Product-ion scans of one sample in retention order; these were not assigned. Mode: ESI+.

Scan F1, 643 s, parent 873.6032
{"peak_mz": [117.0902,743.4659,744.4673,873.6039],
 "height": [42,53,48,1000]}

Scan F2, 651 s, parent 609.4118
{"peak_mz": [282.2819,283.2626,308.2959,607.5259,609.4131],
 "height": [55,115,65,62,1000]}

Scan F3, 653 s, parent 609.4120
{"peak_mz": [227.1259,282.2742,283.2609,564.5616,609.4102],
 "height": [49,57,128,56,1000]}

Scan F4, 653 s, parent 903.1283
{"peak_mz": [117.0905,305.9828,901.6243,903.1274],
 "height": [40,30,131,1000]}

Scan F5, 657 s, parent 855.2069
{"peak_mz": [149.0419,223.0633,225.0474,283.0183,285.0111,299.0663,300.0631,301.0619,355.0695,356.0725,357.0674,358.0642,359.0282,360.0305,361.0328,371.1032,372.1057,431.0815,432.0880,575.5045,852.2184,855.2078],
 "height": [40,79,70,71,60,187,100,42,206,208,155,65,90,73,46,56,37,69,42,50,37,1000]}

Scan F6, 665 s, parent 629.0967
{"peak_mz": [628.0901,628.4265,628.7587,629.0963,629.4289,629.5616],
 "height": [144,111,847,1000,519,247]}

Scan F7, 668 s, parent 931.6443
{"peak_mz": [99.0825,117.0889,186.1232,931.6484],
 "height": [33,33,40,1000]}

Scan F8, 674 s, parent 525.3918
{"peak_mz": [190.8991,522.5997,523.4364,523.6013,525.3923],
 "height": [48,1000,49,656,224]}

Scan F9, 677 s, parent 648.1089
{"peak_mz": [647.4349,647.7720,648.1088,648.2135,648.4431],
 "height": [255,236,854,46,1000]}

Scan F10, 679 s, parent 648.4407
{"peak_mz": [645.5054,648.4418],
 "height": [30,1000]}

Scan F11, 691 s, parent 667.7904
{"peak_mz": [283.2642,311.2971,667.7880],
 "height": [83,197,1000]}

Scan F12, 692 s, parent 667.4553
{"peak_mz": [283.2581,311.2964,667.4521],
 "height": [51,151,1000]}

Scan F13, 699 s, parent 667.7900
{"peak_mz": [283.2670,311.2935,312.2963,438.2901,664.4324,667.7895],
 "height": [20,82,21,21,20,1000]}

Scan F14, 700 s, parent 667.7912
{"peak_mz": [283.2625,311.2932,312.3009,667.7892],
 "height": [18,66,29,1000]}

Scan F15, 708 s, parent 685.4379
{"peak_mz": [685.4376],
 "height": [1000]}

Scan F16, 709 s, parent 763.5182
{"peak_mz": [59.0615,101.0712,102.0748],
 "height": [23,1000,77]}

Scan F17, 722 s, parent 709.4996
{"peak_mz": [90.9786,559.5101,641.5132,642.5166,643.5167,705.4827,705.8146,706.1472,706.4786,706.8270,707.1564,707.4724,707.7143],
 "height": [32,47,1000,417,122,21,75,115,178,64,49,35,65]}

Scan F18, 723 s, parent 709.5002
{"peak_mz": [90.9745,559.5318,641.5126,642.5167,643.5232,705.8113,706.1492,706.4852,706.8209,707.1517,707.4786,707.7164,707.9778],
 "height": [73,49,1000,422,93,124,202,576,149,156,73,76,166]}

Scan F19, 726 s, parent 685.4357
{"peak_mz": [615.4955,616.4977,617.4898,682.4603,685.4390],
 "height": [464,235,41,82,1000]}

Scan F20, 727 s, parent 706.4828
{"peak_mz": [641.5128,642.5200,703.7064,706.4850],
 "height": [511,211,45,1000]}

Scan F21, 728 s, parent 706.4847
{"peak_mz": [641.5120,642.5140,703.9482,706.4842],
 "height": [743,193,35,1000]}

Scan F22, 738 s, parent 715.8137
{"peak_mz": [700.1519,700.8152,713.3472,715.8165],
 "height": [50,53,52,1000]}

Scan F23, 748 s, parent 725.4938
{"peak_mz": [148.9988,237.9804,596.4606,685.4401,686.4386,722.2316,722.4879,722.7190,723.3967,725.4956],
 "height": [48,52,43,446,142,54,145,96,41,1000]}

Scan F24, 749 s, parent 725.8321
{"peak_mz": [685.4393,686.4421,687.4454,722.2232,722.4737,723.5991,725.8340],
 "height": [272,194,36,64,67,38,1000]}

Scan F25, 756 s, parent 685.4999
{"peak_mz": [90.9769,327.2270,617.5126,617.5950,618.5145,619.5170,682.5770],
 "height": [90,23,1000,25,374,75,27]}

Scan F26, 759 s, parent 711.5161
{"peak_mz": [90.9768,327.2288,643.5291,644.5294,645.5338],
 "height": [41,27,1000,486,117]}

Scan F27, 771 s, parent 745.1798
{"peak_mz": [148.9948,621.4762,743.4686,745.1778],
 "height": [48,40,81,1000]}

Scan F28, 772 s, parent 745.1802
{"peak_mz": [148.9961,599.5082,743.4581,743.5073,745.1791],
 "height": [61,39,54,63,1000]}

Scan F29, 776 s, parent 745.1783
{"peak_mz": [743.4650,745.1788],
 "height": [48,1000]}

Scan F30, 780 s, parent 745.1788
{"peak_mz": [148.9990,743.4600,745.1788],
 "height": [21,50,1000]}

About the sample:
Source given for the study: food metagenome
Instrument: maXis
Study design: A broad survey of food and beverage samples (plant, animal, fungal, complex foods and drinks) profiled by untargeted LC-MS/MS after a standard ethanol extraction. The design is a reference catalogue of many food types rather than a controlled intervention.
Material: White_potato_hash_brown_from_frozen
Setting: solid material, frozen
Method: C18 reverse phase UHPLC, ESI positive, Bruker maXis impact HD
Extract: ethanol-water (19:1)
Food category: food_source_plant
Dataset: GFOP - Food - Beverage - Data set 1
Keywords: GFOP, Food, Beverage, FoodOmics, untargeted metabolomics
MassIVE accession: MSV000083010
